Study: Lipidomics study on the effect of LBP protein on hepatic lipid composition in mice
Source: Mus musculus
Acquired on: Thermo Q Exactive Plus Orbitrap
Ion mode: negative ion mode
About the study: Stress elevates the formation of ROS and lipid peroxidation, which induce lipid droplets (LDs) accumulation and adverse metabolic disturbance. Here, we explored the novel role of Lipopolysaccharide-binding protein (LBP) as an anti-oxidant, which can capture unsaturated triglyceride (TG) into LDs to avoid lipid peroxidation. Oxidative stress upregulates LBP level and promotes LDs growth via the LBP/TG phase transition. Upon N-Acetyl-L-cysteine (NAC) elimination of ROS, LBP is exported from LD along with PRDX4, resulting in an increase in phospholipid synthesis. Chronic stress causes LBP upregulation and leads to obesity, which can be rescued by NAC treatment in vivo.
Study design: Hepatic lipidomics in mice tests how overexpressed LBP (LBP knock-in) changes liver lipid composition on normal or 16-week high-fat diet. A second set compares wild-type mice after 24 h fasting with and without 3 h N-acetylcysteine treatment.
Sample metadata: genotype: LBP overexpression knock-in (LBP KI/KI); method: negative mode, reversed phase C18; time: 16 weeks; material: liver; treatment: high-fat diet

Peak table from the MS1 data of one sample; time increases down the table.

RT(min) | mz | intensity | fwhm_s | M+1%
10.81 | 574.4939 | 1.9e5 | 6 | -
10.81 | 840.5020 | 1.7e5 | 6 | -
10.81 | 868.4809 | 1.5e5 | 6 | 54
10.81 | 1024.4403 | 1.2e5 | 6 | -
10.81 | 1082.4692 | 1.1e5 | 6 | -
10.81 | 1277.8018 | 1.1e5 | 6 | 67
10.81 | 910.5135 | 1.1e5 | 7 | -
10.81 | 886.5143 | 9.6e4 | 6 | -
10.81 | 845.6058 | 8.1e4 | 7 | -
10.81 | 245.1012 | 4.2e4 | 8 | -
10.83 | 936.5894 | 1.5e5 | 4 | -
10.83 | 1261.8067 | 1.3e5 | 6 | 91
10.83 | 513.3761 | 5.0e4 | 36 | -
10.83 | 299.2207 | 4.3e4 | 19 | -
10.83 | 292.0428 | 3.9e4 | 14 | -
10.85 | 249.9621 | 4.1e4 | 26 | -
10.88 | 1251.7873 | 1.9e5 | 6 | 70
10.88 | 858.5745 | 9.3e4 | 8 | 83
10.88 | 1319.7732 | 6.6e4 | 6 | -
10.88 | 923.5785 | 4.3e4 | 7 | -
10.88 | 253.1063 | 3.9e4 | 14 | -
10.90 | 1235.7938 | 1.5e5 | 7 | 77
10.90 | 388.8714 | 1.1e5 | 35 | -
10.90 | 729.5088 | 9.4e4 | 5 | -
10.90 | 939.6258 | 7.7e4 | 35 | -
10.90 | 430.9252 | 6.9e4 | 29 | -
10.90 | 443.8628 | 6.1e4 | 30 | -
10.90 | 332.8575 | 5.7e4 | 30 | -
10.90 | 396.8897 | 5.4e4 | 26 | -
10.90 | 453.9232 | 4.9e4 | 22 | -
10.90 | 675.4726 | 4.6e4 | 5 | -
10.90 | 469.9103 | 3.9e4 | 7 | -
10.92 | 306.9170 | 1.8e5 | 32 | -
10.92 | 1099.2681 | 9.3e4 | 5 | -
10.92 | 444.8883 | 6.1e4 | 25 | -
10.92 | 332.9196 | 5.8e4 | 28 | -
10.92 | 386.8568 | 5.2e4 | 28 | -
10.92 | 215.0631 | 4.7e4 | 19 | -
10.92 | 618.8476 | 4.5e4 | 25 | -
10.92 | 225.8954 | 4.3e4 | 32 | -
